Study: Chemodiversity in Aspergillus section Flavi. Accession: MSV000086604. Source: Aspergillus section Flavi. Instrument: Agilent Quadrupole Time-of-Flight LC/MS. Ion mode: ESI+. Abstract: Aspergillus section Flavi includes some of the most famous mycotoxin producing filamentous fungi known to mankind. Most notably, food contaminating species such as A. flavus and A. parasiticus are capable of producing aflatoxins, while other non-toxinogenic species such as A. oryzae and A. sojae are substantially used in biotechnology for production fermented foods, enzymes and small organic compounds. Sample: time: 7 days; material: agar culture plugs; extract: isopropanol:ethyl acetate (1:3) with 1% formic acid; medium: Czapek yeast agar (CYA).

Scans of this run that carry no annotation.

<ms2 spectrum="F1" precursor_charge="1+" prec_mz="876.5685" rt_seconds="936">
<x>157.102 625.517 625.598 699.012 808.584 808.964 871.558 876.567</x>
<height>77 76 9 10 204 10 20 999</height>
</ms2>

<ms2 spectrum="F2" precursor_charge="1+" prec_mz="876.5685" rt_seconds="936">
<x>265.959 438.201 473.916 749.500 808.581 809.586 876.565</x>
<height>49 101 62 58 999 179 171</height>
</ms2>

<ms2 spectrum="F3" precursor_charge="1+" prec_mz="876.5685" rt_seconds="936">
<x>64.921 69.069 146.981 184.073 265.253 603.544 604.530 621.773 625.516 749.504 750.487 808.579 813.857</x>
<height>85 125 327 48 149 70 104 65 589 500 79 999 46</height>
</ms2>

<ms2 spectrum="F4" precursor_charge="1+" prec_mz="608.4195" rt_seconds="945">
<x>59.059 333.900 334.266 440.952 467.372 590.371 608.422</x>
<height>119 49 19 65 27 27 999</height>
</ms2>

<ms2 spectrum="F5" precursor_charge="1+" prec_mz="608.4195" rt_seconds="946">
<x>129.986 130.013 163.145 208.978 331.119 483.952 584.876 608.418</x>
<height>412 27 94 331 241 19 101 999</height>
</ms2>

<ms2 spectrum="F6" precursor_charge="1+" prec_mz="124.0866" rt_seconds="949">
<x>42.033 66.033 68.048 77.039 78.034 83.060 107.060 124.085</x>
<height>999 83 90 133 131 555 305 903</height>
</ms2>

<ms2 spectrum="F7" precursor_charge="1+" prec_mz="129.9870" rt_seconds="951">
<x>56.167 59.928 74.095 74.121</x>
<height>150 127 999 41</height>
</ms2>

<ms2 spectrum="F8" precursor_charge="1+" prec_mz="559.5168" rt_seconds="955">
<x>103.013 258.967 258.995 499.359 523.307 559.516</x>
<height>22 61 9 10 17 999</height>
</ms2>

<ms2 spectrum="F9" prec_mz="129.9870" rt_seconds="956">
<x>41.038 41.063 42.991 57.069 58.064</x>
<height>880 52 287 256 999</height>
</ms2>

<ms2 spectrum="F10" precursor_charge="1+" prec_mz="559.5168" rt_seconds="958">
<x>85.063 114.073 138.090 216.020 279.150 324.197 541.447 559.518</x>
<height>191 85 13 188 34 288 79 999</height>
</ms2>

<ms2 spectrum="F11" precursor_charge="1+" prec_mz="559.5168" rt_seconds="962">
<x>221.155 238.928 559.520</x>
<height>504 53 999</height>
</ms2>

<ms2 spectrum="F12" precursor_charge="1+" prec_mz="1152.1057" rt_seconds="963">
<x>522.637 587.548 588.551 589.414 986.666 1106.982 1152.107</x>
<height>21 481 85 21 48 53 999</height>
</ms2>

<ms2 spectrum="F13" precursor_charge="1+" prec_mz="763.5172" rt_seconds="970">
<x>59.060 60.044 101.070</x>
<height>249 127 999</height>
</ms2>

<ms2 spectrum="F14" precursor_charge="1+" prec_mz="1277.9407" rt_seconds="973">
<x>615.495 685.436 686.433 1277.940</x>
<height>318 376 15 999</height>
</ms2>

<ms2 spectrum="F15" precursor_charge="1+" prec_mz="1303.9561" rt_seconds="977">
<x>641.512 685.436 686.444 1303.959</x>
<height>999 732 66 286</height>
</ms2>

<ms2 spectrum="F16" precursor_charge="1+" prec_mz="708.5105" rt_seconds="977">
<x>45.045 46.064 353.748 551.326 607.388 641.512 659.555 663.455 664.456 708.515</x>
<height>56 956 55 128 180 312 51 999 168 733</height>
</ms2>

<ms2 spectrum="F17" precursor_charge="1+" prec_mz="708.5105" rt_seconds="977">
<x>46.064 337.267 375.301 439.199 495.268 496.261 551.332 551.502 552.336 607.393 641.511</x>
<height>843 44 71 378 999 50 467 48 112 220 57</height>
</ms2>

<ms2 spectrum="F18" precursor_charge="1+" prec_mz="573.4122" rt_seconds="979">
<x>57.032 62.058 85.998 135.115 235.130 244.078 244.110 247.238 291.156 339.804 573.409</x>
<height>276 130 414 558 999 361 53 71 253 81 300</height>
</ms2>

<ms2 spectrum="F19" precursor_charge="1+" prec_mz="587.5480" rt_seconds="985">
<x>111.088 277.321 282.274 282.715 584.358 587.546</x>
<height>19 24 28 41 66 999</height>
</ms2>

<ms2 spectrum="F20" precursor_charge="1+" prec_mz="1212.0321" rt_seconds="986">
<x>617.511 618.514 1212.035</x>
<height>999 131 259</height>
</ms2>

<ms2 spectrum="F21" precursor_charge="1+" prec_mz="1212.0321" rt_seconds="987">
<x>511.896 617.509 617.612 617.818 617.993 618.513 619.701 621.594 1212.033</x>
<height>167 999 51 54 67 70 40 56 383</height>
</ms2>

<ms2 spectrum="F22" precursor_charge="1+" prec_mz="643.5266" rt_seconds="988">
<x>81.069 81.110 340.009 340.422 363.176 488.385 500.681 643.524</x>
<height>284 15 19 117 112 94 83 999</height>
</ms2>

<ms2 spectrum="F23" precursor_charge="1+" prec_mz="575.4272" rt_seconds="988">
<x>95.084 223.999 235.134 341.297</x>
<height>437 543 316 999</height>
</ms2>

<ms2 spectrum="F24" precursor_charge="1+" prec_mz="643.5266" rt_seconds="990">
<x>101.058 312.036 337.274 339.289 339.327 575.429 643.530</x>
<height>260 299 352 736 44 266 999</height>
</ms2>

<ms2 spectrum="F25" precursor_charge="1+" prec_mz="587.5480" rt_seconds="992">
<x>303.206 480.765 583.873 587.552</x>
<height>81 36 114 999</height>
</ms2>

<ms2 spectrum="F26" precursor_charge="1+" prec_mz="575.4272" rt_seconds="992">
<x>57.069 101.071 291.156 549.508 575.424</x>
<height>999 294 263 48 768</height>
</ms2>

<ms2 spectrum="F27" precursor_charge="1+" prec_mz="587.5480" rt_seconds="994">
<x>60.903 584.575 587.549</x>
<height>12 19 999</height>
</ms2>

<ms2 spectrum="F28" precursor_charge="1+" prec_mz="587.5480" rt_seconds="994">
<x>301.008 355.681 587.552</x>
<height>111 79 999</height>
</ms2>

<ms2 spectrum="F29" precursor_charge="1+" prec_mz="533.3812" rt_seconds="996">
<x>90.976 129.986 195.097 203.021 533.380</x>
<height>999 703 233 44 466</height>
</ms2>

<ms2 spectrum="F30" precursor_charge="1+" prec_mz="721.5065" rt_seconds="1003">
<x>59.060 537.234 615.133 721.507</x>
<height>434 18 52 999</height>
</ms2>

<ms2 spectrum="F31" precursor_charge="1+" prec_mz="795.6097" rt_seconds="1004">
<x>81.070 101.070 101.090 109.103 130.169 163.172 193.159 195.099 265.277 348.148 513.354 515.372 515.421 601.513 623.500 631.463 634.479 791.273 795.608</x>
<height>115 141 22 120 36 17 68 270 11 67 233 212 13 96 46 32 20 12 999</height>
</ms2>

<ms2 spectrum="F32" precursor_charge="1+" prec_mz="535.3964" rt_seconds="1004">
<x>57.070 195.100 229.067 229.102 251.122 251.206</x>
<height>665 660 444 68 999 45</height>
</ms2>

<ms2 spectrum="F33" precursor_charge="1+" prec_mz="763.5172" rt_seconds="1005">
<x>101.070 763.520</x>
<height>999 462</height>
</ms2>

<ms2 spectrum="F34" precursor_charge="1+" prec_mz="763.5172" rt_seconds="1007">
<x>59.059 60.044 101.070 492.342 745.484</x>
<height>276 491 999 65 101</height>
</ms2>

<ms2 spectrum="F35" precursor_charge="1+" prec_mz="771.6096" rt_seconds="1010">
<x>48.074 83.085 85.101 95.084 135.117 149.131 184.006 184.020 195.099 489.359 489.708 515.370 577.522 599.502 767.945 771.611</x>
<height>18 162 53 60 122 192 99 26 200 177 51 403 217 187 32 999</height>
</ms2>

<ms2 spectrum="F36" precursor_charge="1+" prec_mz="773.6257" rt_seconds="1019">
<x>109.101 109.135 195.098 466.787 489.348 490.351 517.387 521.618 601.517 601.776 769.569 773.624</x>
<height>432 18 283 38 74 131 278 88 133 60 86 999</height>
</ms2>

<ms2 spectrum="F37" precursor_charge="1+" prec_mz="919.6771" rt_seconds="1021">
<x>340.168 357.166 401.302 410.722 425.232 477.260 493.286 494.258 545.652 557.361 559.371 562.323 587.369 611.404 612.377 680.677 711.491 766.502 816.011 901.663 902.662 919.679</x>
<height>27 64 29 29 125 96 31 63 24 33 72 61 32 50 51 22 49 86 40 125 22 999</height>
</ms2>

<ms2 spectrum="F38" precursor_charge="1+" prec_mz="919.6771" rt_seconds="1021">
<x>200.928 273.107 315.118 425.227 451.250 475.912 477.258 559.517 569.365 569.418 589.885 613.380 615.409 625.418 625.668 639.448 681.452 697.457 901.668 902.677 902.872 919.677</x>
<height>152 58 377 279 102 72 580 117 379 57 146 471 577 203 81 63 114 102 999 58 119 680</height>
</ms2>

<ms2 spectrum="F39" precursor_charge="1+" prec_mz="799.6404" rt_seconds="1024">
<x>67.053 81.070 221.114 515.373 517.262 517.380 525.284 543.401 543.458 605.546 605.903 648.538 799.639</x>
<height>227 70 109 87 36 133 10 158 12 47 9 28 999</height>
</ms2>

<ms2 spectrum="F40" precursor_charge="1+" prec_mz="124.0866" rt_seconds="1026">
<x>83.061 124.087</x>
<height>705 999</height>
</ms2>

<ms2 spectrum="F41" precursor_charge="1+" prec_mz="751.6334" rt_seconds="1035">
<x>59.060 698.270 751.635</x>
<height>998 44 999</height>
</ms2>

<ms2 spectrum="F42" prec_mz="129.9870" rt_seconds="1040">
<x>57.070 60.044 84.062 85.996</x>
<height>999 251 550 396</height>
</ms2>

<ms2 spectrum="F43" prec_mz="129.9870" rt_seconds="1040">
<x>43.053 60.063 60.086 74.098 110.877</x>
<height>177 999 54 451 243</height>
</ms2>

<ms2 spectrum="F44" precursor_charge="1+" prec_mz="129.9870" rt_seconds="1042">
<x>43.037 61.047 85.996 86.041</x>
<height>103 238 999 93</height>
</ms2>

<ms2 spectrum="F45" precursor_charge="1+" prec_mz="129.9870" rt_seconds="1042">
<x>44.049 59.059 61.947 61.961 74.058</x>
<height>734 143 147 55 999</height>
</ms2>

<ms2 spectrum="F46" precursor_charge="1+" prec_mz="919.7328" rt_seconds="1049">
<x>59.059 225.196 813.561 913.432 914.511 914.728 919.736</x>
<height>110 171 18 91 8 8 999</height>
</ms2>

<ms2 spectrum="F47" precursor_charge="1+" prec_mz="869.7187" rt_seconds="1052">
<x>123.116 155.140 293.212 293.727 294.213 339.289 533.162 599.501 613.482 675.976 793.601 808.006 865.198 869.722</x>
<height>83 80 207 19 11 52 71 29 139 106 23 65 26 999</height>
</ms2>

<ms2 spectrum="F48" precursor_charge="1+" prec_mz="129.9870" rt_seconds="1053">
<x>43.017 85.998</x>
<height>97 999</height>
</ms2>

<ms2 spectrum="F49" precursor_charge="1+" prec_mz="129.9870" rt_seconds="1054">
<x>59.060</x>
<height>999</height>
</ms2>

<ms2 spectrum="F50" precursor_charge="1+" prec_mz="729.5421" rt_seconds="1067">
<x>96.921 97.065 133.065 247.127 301.218 319.238 319.930 325.248 357.204 407.834 425.139 428.287 428.508 429.410 433.305 450.420 619.464 696.663 729.544</x>
<height>94 99 90 72 47 21 42 137 128 21 21 486 72 25 181 24 44 79 999</height>
</ms2>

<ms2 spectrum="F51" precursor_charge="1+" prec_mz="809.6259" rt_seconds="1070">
<x>67.052 95.085 235.131 235.220 239.239 529.388 529.676 530.074 530.390 531.412 553.389 554.237 575.507 597.489 763.592 777.545 809.629</x>
<height>19 6 140 8 25 107 10 9 55 35 143 7 27 101 16 14 999</height>
</ms2>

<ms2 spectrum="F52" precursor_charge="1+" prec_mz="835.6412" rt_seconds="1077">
<x>62.058 81.070 95.084 195.137 235.131 276.223 305.244 531.401 533.420 533.861 552.079 553.384 555.402 556.041 556.391 592.177 601.524 623.497 830.146 831.600 835.643</x>
<height>16 37 21 24 249 19 27 24 64 13 12 111 61 12 14 16 18 134 16 35 999</height>
</ms2>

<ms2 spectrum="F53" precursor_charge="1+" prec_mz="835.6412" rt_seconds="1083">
<x>95.084 235.130 319.830 531.400 533.372 533.418 553.384 555.396 623.499 835.642</x>
<height>22 121 21 29 42 74 93 43 28 999</height>
</ms2>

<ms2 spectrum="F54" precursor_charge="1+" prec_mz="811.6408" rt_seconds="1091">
<x>57.069 83.083 132.823 176.155 235.130 324.906 529.389 533.425 555.404 555.659 557.223 577.516 599.524 607.112 616.034 639.499 768.615 808.199 811.641</x>
<height>97 115 51 14 218 39 139 48 121 14 12 68 14 25 36 30 16 31 999</height>
</ms2>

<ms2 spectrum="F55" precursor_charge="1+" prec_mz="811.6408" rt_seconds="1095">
<x>181.820 434.840 512.501 555.924 629.467 655.458 673.938 719.466 744.009 806.744 806.841 808.492 808.806 811.641</x>
<height>9 7 9 26 26 25 19 49 21 6 45 31 30 999</height>
</ms2>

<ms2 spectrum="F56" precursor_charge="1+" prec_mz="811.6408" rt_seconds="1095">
<x>79.053 198.046 235.130 319.696 529.386 529.705 555.398 577.517 578.536 806.440 811.644</x>
<height>299 160 374 44 53 38 151 61 98 52 999</height>
</ms2>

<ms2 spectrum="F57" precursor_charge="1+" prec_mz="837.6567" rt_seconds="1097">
<x>85.063 136.103 137.132 179.182 195.138 234.225 235.131 235.159 259.012 533.420 555.401 555.470 555.927 556.400 603.534 625.520 833.354 833.474 834.079 837.656</x>
<height>115 29 11 37 68 14 140 10 30 90 243 15 27 17 47 118 13 16 12 999</height>
</ms2>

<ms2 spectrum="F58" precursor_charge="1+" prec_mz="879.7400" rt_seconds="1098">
<x>103.075 132.123 275.161 304.972 343.984 468.456 575.506 577.514 595.369 599.497 600.126 600.406 603.530 623.506 772.605 874.233 879.747</x>
<height>230 10 67 51 105 55 90 70 21 70 64 39 61 64 179 24 999</height>
</ms2>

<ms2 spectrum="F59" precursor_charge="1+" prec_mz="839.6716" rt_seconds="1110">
<x>95.081 97.100 153.815 235.129 281.340 343.983 533.420 535.427 555.403 557.419 557.786 577.511 605.555 627.528 771.603 771.963 772.614 836.980 839.673</x>
<height>15 40 22 96 10 8 97 16 81 147 6 36 8 100 70 34 40 17 999</height>
</ms2>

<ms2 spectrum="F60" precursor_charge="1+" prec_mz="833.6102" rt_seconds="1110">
<x>59.060 97.100 175.148 339.287 431.349 461.355 477.305 505.354 519.409 531.367 601.447 615.495 703.550 769.602 787.596 788.607</x>
<height>999 63 67 130 91 45 57 83 65 81 81 107 63 141 223 69</height>
</ms2>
